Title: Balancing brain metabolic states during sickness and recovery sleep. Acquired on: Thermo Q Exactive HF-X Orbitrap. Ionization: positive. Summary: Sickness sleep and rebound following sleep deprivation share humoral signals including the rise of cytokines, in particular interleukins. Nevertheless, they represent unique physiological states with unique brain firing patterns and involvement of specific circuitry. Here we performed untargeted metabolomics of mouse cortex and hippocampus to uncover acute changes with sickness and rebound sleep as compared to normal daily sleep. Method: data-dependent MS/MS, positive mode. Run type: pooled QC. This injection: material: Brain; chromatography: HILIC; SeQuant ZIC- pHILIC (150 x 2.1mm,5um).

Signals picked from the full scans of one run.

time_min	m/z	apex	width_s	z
2.97	134.0269	2.5e6	5	-
2.97	159.0763	2.1e6	4	-
2.97	276.0896	1.1e6	3	-
2.97	138.0340	9.3e5	3	-
2.97	472.2106	8.9e5	3	-
2.97	139.1117	8.5e5	3	-
2.97	246.1867	7.1e5	6	-
2.97	308.0908	5.1e5	3	-
2.99	434.1948	1.7e6	8	-
2.99	116.0705	9.7e5	7	-
2.99	245.1493	9.3e5	11	-
2.99	545.4596	8.6e5	96	-
3.00	284.1963	1.4e6	90	-
3.00	380.2553	1.3e6	7	1
3.00	157.9884	4.6e5	13	-
3.02	572.4875	1.0e6	92	-
3.02	156.9806	7.5e5	15	-
3.02	285.2975	4.6e5	13	-
3.02	264.2681	4.3e5	6	-
3.03	194.0844	5.0e6	6	-
3.03	104.0705	4.4e6	7	-
3.03	250.0930	9.6e5	6	-
3.03	260.1852	8.5e5	5	-
3.03	196.1179	7.8e5	6	-
3.03	714.4676	6.0e5	23	1
3.03	191.0484	4.9e5	10	-
3.03	647.4575	4.1e5	30	-
3.05	90.0549	3.6e5	14	-
3.06	171.1126	3.4e6	11	-
3.06	96.0807	6.7e5	112	-
3.06	122.0811	6.5e5	65	-
3.06	110.0712	5.6e5	5	-
3.06	224.1489	3.9e5	7	-
3.07	220.1114	4.2e5	9	-
3.09	209.1281	4.3e5	10	-
3.09	240.0711	4.0e5	12	-
3.10	104.0705	4.3e6	6	-
3.12	139.1229	4.9e6	12	-
3.12	194.0844	4.8e6	32	-
3.12	202.1557	6.3e5	4	-
3.15	102.0912	2.3e6	11	-
3.16	220.1115	4.1e5	13	-
3.17	184.0967	1.1e6	19	1
3.17	202.1755	5.9e5	8	-
3.17	223.0632	3.5e5	25	-
3.19	114.0661	4.4e6	27	-
3.19	171.1126	3.1e6	4	-
3.19	202.1074	2.5e6	17	1
3.19	265.1754	1.6e6	17	1
3.19	146.9802	4.0e5	95	-
3.22	242.0995	5.8e5	16	-
3.23	220.1231	3.5e5	18	-
3.28	171.1126	3.5e6	11	-
3.28	74.0963	3.2e6	18	-
3.28	171.1490	5.4e5	70	-
3.29	118.0861	5.9e6	10	-
3.29	212.0983	7.6e5	3	-
3.31	85.0760	3.2e6	4	-
3.31	98.0712	1.8e6	6	-
3.31	112.0868	1.5e6	3	-
3.31	110.0712	1.3e6	4	-
3.31	246.1697	1.2e6	15	1
3.31	97.0760	7.6e5	3	-
3.31	87.0916	6.2e5	6	-
3.31	109.0760	3.4e5	3	-
3.32	400.2170	2.1e6	10	1
3.32	337.1486	1.2e6	10	1
3.32	219.0861	5.7e5	10	-
3.33	355.1592	9.2e5	10	1
3.36	118.0861	5.7e6	3	-
3.36	104.0705	4.1e6	3	-
3.36	113.0344	4.5e5	11	-
3.38	171.0763	7.6e5	30	-
3.38	129.0657	3.9e5	4	-
3.39	112.0868	7.5e5	5	-
3.41	88.0756	7.8e6	9	-
3.45	118.0861	6.1e6	32	-
3.45	139.1229	5.3e6	40	-
3.45	132.1018	2.0e6	34	-
3.45	182.1022	1.1e6	18	-
3.45	150.1124	8.3e5	17	-
3.45	165.0756	3.4e5	18	-
3.47	228.2319	1.7e6	4	-
3.47	256.2631	8.0e5	4	-
3.47	163.0752	3.8e5	98	-
3.47	120.0654	3.6e5	4	-
3.47	419.3149	3.4e5	4	-
3.48	172.2058	9.8e5	14	1
3.50	85.0759	1.0e6	5	-
3.50	112.0868	5.5e5	6	-
3.50	110.0712	5.5e5	4	-
3.58	104.0705	4.4e6	34	-
3.61	135.1014	5.3e6	77	1
3.61	117.0909	1.1e6	19	-
3.61	162.0759	4.5e5	28	-
3.63	245.1492	5.8e5	23	1
3.64	180.0323	7.6e5	10	-
3.66	88.0756	7.8e6	12	-
3.70	194.0844	4.4e6	7	-
3.73	114.0661	4.1e6	11	-
3.73	212.0900	3.6e5	6	-
3.77	85.0759	2.8e6	4	-
3.77	98.0712	8.9e5	4	-
3.77	99.0552	8.2e5	3	-
3.77	132.0654	5.2e5	12	-
3.77	114.0549	4.3e5	25	-
3.79	112.0868	3.8e5	5	-
3.80	114.0661	4.7e6	7	-
3.82	136.0617	7.4e6	7	-
3.85	88.0756	7.7e6	9	-
3.85	232.1541	5.9e6	19	1
3.87	195.0877	6.4e5	34	-
3.89	73.0647	4.7e5	178	-
3.92	67.0247	1.5e6	5	-
3.93	268.0660	7.0e5	5	-
3.93	212.1009	3.6e5	20	-
3.95	269.1010	2.9e6	5	-
3.95	139.0501	1.7e6	13	-
3.99	141.0657	5.7e6	15	1
3.99	115.0946	6.7e5	334	-
3.99	119.0351	4.8e5	5	-
4.00	171.1126	3.6e6	42	-
4.00	74.0963	2.4e6	3	-
4.00	268.0900	6.6e5	10	-
4.02	268.0662	1.5e6	7	-
4.02	95.0603	6.0e5	21	-
4.02	390.0875	5.5e5	19	-
4.02	136.0737	4.0e5	6	-
4.03	268.1102	2.3e6	8	-
4.03	268.1192	4.9e5	10	-
4.03	136.0652	4.7e5	7	-
4.03	268.1264	4.0e5	10	-
4.03	67.2754	3.7e5	8	-
4.05	118.0861	3.9e6	9	-
4.05	214.0906	2.2e6	89	-
4.05	136.0581	5.1e5	9	-
4.06	269.1013	5.4e6	9	1
4.06	67.0247	3.7e6	16	-
4.06	67.0253	2.9e6	15	-
4.06	74.0963	2.3e6	11	-
4.06	480.1947	6.7e5	16	-
4.06	136.0497	5.1e5	9	-
4.06	108.0807	3.4e5	189	-
4.07	294.1000	8.2e5	15	-
4.07	79.0211	4.8e5	157	-
4.07	290.0856	4.2e5	12	-
4.09	268.0949	2.6e6	11	-
4.09	257.1525	8.5e5	83	-
4.09	119.0351	5.9e5	9	-
4.09	268.0875	5.6e5	9	-
4.09	268.1216	4.0e5	18	-
4.09	67.2757	3.6e5	15	-
4.10	152.1280	5.7e6	48	-
4.10	139.1228	4.8e6	30	-
4.10	479.1910	3.4e6	16	-
4.10	214.0989	3.9e5	48	-
4.12	268.0961	2.6e6	14	-
4.12	172.2058	8.6e5	15	-
4.12	332.3306	4.0e5	31	1
4.12	268.0738	3.7e5	3	-
4.13	268.0968	2.6e6	4	-
4.13	268.1379	2.0e6	6	1
4.13	137.0587	1.2e6	16	-
4.13	270.1102	8.3e5	17	-
4.13	136.0744	5.3e5	13	-
4.13	372.0770	4.7e5	21	-
4.13	212.0891	3.6e5	24	-
4.15	268.0665	1.3e6	5	-
4.15	97.0760	7.7e5	4	-
4.15	99.0552	6.0e5	5	-
4.15	128.1182	3.8e5	4	-
4.15	99.0916	3.5e5	5	-
4.15	109.0759	3.4e5	4	-
4.16	194.0844	5.4e6	22	-
4.16	118.0861	3.9e6	9	-
4.20	268.1123	1.6e6	10	-
4.22	176.0552	1.1e6	233	-
4.23	74.0963	1.9e6	8	-
4.26	171.1126	3.9e6	10	-
4.29	137.0807	3.6e6	4	-
4.29	258.1695	1.1e6	10	1
4.29	114.0562	4.8e5	13	-
4.29	114.0636	4.3e5	10	-
4.30	85.0759	5.2e5	3	-
4.32	317.0990	5.6e6	13	1
4.32	118.0860	3.6e6	11	-
4.32	276.1799	4.3e5	14	-
4.33	362.1566	1.3e6	14	1
4.33	199.0364	9.2e5	15	-
4.35	132.1018	2.0e6	33	-
4.35	115.0630	7.5e5	13	-
4.36	123.1167	5.6e5	19	-
4.38	74.0963	1.9e6	51	-
4.38	227.1247	1.2e6	12	-
4.39	313.1427	4.7e6	6	1
4.39	104.0705	4.1e6	31	-
4.39	113.1072	3.5e6	6	-
4.39	91.0541	2.1e6	5	1
4.39	358.2004	4.5e5	7	-
4.41	399.2498	1.6e6	10	-
